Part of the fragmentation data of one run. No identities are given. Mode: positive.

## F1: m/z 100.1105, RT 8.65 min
**vs (70-100%)** 83.085 100.113
**s (30-70%)** 82.066
**m (10-30%)** 88.005 97.013

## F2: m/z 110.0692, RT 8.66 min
**vs (70-100%)** 110.071
**w (0-10%)** 88.004 97.010 100.948 106.017 107.013

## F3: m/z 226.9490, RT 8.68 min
**vs (70-100%)** 90.976
**s (30-70%)** 158.963
**w (0-10%)** 92.860 125.101 138.978 139.112 141.163 142.986 145.957 156.128 161.968 163.966 167.085 167.123 171.091 181.957 182.899

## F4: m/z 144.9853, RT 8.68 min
**vs (70-100%)** 121.965
**m (10-30%)** 131.963 144.982
**w (0-10%)** 85.039 98.097 103.043 104.047 117.961 121.921 123.949 123.964 131.943 133.955

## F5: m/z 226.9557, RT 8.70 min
**vs (70-100%)** 90.976
**m (10-30%)** 158.965
**w (0-10%)** 108.988 158.944 161.020 182.876 184.212 200.974

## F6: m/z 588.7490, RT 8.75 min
**vs (70-100%)** 244.167 586.052
**s (30-70%)** 117.088 158.960 226.952
**m (10-30%)** 81.030 133.073 169.043 184.887 186.124 202.899 216.921 235.164 247.828 248.979 252.880 310.311 331.228 346.783 355.183 386.903 402.799 446.715 472.713 475.826 487.452 494.892 505.341 552.828 558.032 574.369 585.792

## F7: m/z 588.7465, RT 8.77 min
**vs (70-100%)** 117.090 186.122 286.861 586.043
**s (30-70%)** 175.086 215.145 233.175 244.173 253.145 273.695 275.129 291.215 331.943 346.786 351.241 357.252 360.125 380.754 409.763 426.943 498.307 527.540 531.578 558.018 574.409 585.485

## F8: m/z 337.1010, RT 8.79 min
**vs (70-100%)** 169.031
**s (30-70%)** 84.081 107.964 135.114 168.046 185.886 191.028 203.027 217.093 218.995 254.253 277.954 335.193
**m (10-30%)** 135.001 148.085 172.091 208.943 211.040 213.106 255.953 261.148 263.155 277.141 291.156 322.311 335.130 335.149

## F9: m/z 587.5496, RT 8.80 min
**vs (70-100%)** 587.555
**m (10-30%)** 99.080 117.090 175.132 216.922 267.175 313.205 586.039
**w (0-10%)** 81.031 101.097 108.083 157.127 215.144 228.817 235.961 244.165 267.852 282.692 284.815 302.219 380.741 445.278 447.294 558.017

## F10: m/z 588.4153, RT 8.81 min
**vs (70-100%)** 81.031
**s (30-70%)** 117.092 195.974 215.148 586.040
**m (10-30%)** 99.942 115.074 158.966 175.133 176.137 184.886 186.124 216.926 226.951 233.174 235.971 244.155 248.845 413.972 429.279 546.364

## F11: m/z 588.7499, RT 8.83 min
**vs (70-100%)** 186.124
**s (30-70%)** 81.031 117.090 175.133 215.145 233.175 244.170 291.219 302.715
**m (10-30%)** 99.081 118.093 157.108 233.028 245.943 273.191 331.196 351.217 371.246 554.377 586.042 586.496 586.912

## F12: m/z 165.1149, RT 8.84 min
**vs (70-100%)** 124.087
**m (10-30%)** 123.090 125.071
**w (0-10%)** 81.041 87.069 91.025 122.075 138.069 147.093 148.089 150.117

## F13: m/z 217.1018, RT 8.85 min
**vs (70-100%)** 217.105
**s (30-70%)** 80.949
**m (10-30%)** 177.090
**w (0-10%)** 82.946 85.066 90.975 121.060 161.109 172.088 176.065 188.086 189.115

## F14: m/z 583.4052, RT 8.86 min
**vs (70-100%)** 117.094
**s (30-70%)** 90.975 99.077 157.119 175.134 215.144 263.963 273.194 369.795 527.198 558.010 580.392
**m (10-30%)** 79.063 137.111 147.054 169.034 185.118 195.966 207.097 226.952 244.169 246.984 255.157 266.834 282.828 301.204 322.190 331.929 350.696 389.859 420.150 577.667 581.423

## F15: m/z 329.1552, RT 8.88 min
**vs (70-100%)** 329.159
**m (10-30%)** 90.976 118.972 125.070 207.128 270.279 327.172
**w (0-10%)** 91.973 95.047 113.057 134.058 147.014 149.058 158.962 162.906 172.993 183.059 213.069 221.063 227.026 263.966 283.037 283.149 284.816 327.237

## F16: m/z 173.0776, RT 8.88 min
**vs (70-100%)** 173.079
**m (10-30%)** 130.061
**w (0-10%)** 130.042 137.057 154.082

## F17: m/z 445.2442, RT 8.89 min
**vs (70-100%)** 445.243
**s (30-70%)** 443.340
**m (10-30%)** 184.887
**w (0-10%)** 80.947 90.976 132.078 135.001 141.054 143.999 172.026 174.026 186.888 195.972 206.900 208.905 215.029 216.933 218.922 252.879 278.944 299.900 307.169 307.207 309.170 310.837 316.065 316.899 317.887 329.102 333.940 373.221 385.182 399.241 400.240 426.451 443.186

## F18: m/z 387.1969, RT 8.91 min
**vs (70-100%)** 387.197
**m (10-30%)** 80.948 184.887 252.876 255.071 341.201 385.255
**w (0-10%)** 87.977 91.982 122.984 134.101 140.930 148.005 168.036 197.082 209.082 216.922 250.875 250.959 259.933 304.981 308.803 319.156 321.131 330.164 342.015 385.290

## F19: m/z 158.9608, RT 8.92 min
**vs (70-100%)** 90.976
**w (0-10%)** 117.058 131.061 146.083

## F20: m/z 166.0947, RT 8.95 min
**vs (70-100%)** 124.087 166.098
**w (0-10%)** 80.948 107.057 110.068 124.046 125.074 148.067 148.083 149.071

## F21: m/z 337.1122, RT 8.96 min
**vs (70-100%)** 337.108
**w (0-10%)** 98.063 133.077 142.940 154.075 169.033 172.088 191.030 195.061 195.110 199.006 200.092 206.202 236.880 249.146 253.157 276.043 296.791 311.159 321.293 335.141 335.172 335.257

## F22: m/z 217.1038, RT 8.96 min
**vs (70-100%)** 217.105
**m (10-30%)** 80.946 90.978
**w (0-10%)** 82.929 122.070 150.102 159.086 173.986 186.191 200.921

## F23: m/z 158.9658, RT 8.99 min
**vs (70-100%)** 90.975
**m (10-30%)** 100.086
**w (0-10%)** 108.991 135.970

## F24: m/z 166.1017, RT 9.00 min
**vs (70-100%)** 124.087
**w (0-10%)** 80.104 83.053 84.045 107.060 125.074 125.089 125.107 125.867 126.063 137.089 148.085 149.082 150.069

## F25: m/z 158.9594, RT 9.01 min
**vs (70-100%)** 90.977
**m (10-30%)** 117.959
**w (0-10%)** 86.095 90.953 139.064

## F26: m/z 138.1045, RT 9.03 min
**vs (70-100%)** 138.102
**w (0-10%)** 96.081 97.076 110.032 121.042 121.064

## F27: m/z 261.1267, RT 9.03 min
**vs (70-100%)** 261.130
**m (10-30%)** 90.976
**w (0-10%)** 123.038 126.025 178.064 201.082 220.003 220.973 221.096 235.022

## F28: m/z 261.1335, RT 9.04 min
**vs (70-100%)** 90.978
**s (30-70%)** 150.068 172.094 173.096 190.096 195.003 219.089 234.181 248.835 249.911

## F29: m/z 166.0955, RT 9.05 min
**vs (70-100%)** 124.086 166.098
**w (0-10%)** 81.040 83.058 84.043 84.059 85.047 107.058 124.047 125.074 125.982 126.067 139.088 148.091 149.064 150.079

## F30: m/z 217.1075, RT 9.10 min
**vs (70-100%)** 217.106
**s (30-70%)** 80.946
**m (10-30%)** 90.977
**w (0-10%)** 160.095 162.099 173.083 177.122 190.066

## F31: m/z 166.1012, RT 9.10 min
**vs (70-100%)** 124.087
**m (10-30%)** 125.080 148.087
**w (0-10%)** 83.059 84.043 107.045 107.062 123.921 125.107 126.058 126.076 127.046 136.088

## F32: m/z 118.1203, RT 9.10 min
**vs (70-100%)** 118.122
**m (10-30%)** 100.112
**w (0-10%)** 100.097

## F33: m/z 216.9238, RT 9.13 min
**vs (70-100%)** 80.946 82.944 90.976
**s (30-70%)** 83.086 148.943 173.078 176.073 200.098
**m (10-30%)** 175.108 189.094

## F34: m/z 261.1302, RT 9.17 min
**vs (70-100%)** 261.131
**m (10-30%)** 90.977
**w (0-10%)** 121.075 127.076 156.988 192.073 201.920 213.012 240.264

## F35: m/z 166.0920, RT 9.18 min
**vs (70-100%)** 124.086
**w (0-10%)** 81.041 83.054 84.044 85.075 107.065 123.087 124.062 125.068 138.103 148.088 149.090

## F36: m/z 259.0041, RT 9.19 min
**vs (70-100%)** 90.976
**m (10-30%)** 83.055 87.977 105.001 111.064 133.979 148.110 149.995 159.054 176.063 190.053 198.223 215.127 218.140 240.266

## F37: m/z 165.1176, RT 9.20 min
**vs (70-100%)** 124.086
**m (10-30%)** 148.085
**w (0-10%)** 81.028 83.059 84.044 85.037 107.062 119.975 123.084 125.074 147.071 147.091 149.078 149.106

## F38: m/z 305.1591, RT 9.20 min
**vs (70-100%)** 305.156
**m (10-30%)** 87.978 191.011
**w (0-10%)** 148.008 155.071 168.007 168.041 170.027 171.035 173.135 181.077 181.114 187.121 208.112 209.056 236.982 239.104 271.938 303.113 303.144 303.232

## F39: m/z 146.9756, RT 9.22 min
**vs (70-100%)** 123.963
**w (0-10%)** 104.048 105.049 121.965 122.962 122.970 124.968 131.954 133.063 133.970 144.981

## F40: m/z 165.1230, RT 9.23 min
**vs (70-100%)** 124.087
**w (0-10%)** 80.947 81.043 83.060 84.048 107.056 108.068 122.084 123.090 125.070 136.102 148.084 149.072 150.110

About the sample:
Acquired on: impact
Run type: blank
Method: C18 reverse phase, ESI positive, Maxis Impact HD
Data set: Malawi Legume Study
Repository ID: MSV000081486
